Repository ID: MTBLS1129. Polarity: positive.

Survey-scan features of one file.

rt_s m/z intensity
680 255.942 1.0e4
682 273.951 1.2e4
684 316.052 5.3e3
687 219.899 5.2e3
690 88.951 2.5e4
690 77.037 2.0e4
690 198.940 1.8e4
690 475.841 1.8e4
690 188.919 1.4e4
690 231.908 1.1e4
690 280.097 1.1e4
690 100.110 9.5e3
690 368.843 6.6e3
690 350.828 6.1e3
697 182.982 1.1e4
698 257.979 5.5e3
698 273.955 1.2e4
698 236.939 6.4e3
700 185.117 5.8e3
705 257.975 6.3e3
705 231.907 5.0e3
706 273.951 1.3e4
711 273.951 1.2e4
711 220.023 5.6e3
711 231.904 5.2e3
712 257.975 6.2e3
713 156.038 5.7e3
716 255.942 9.1e3
718 257.975 6.2e3
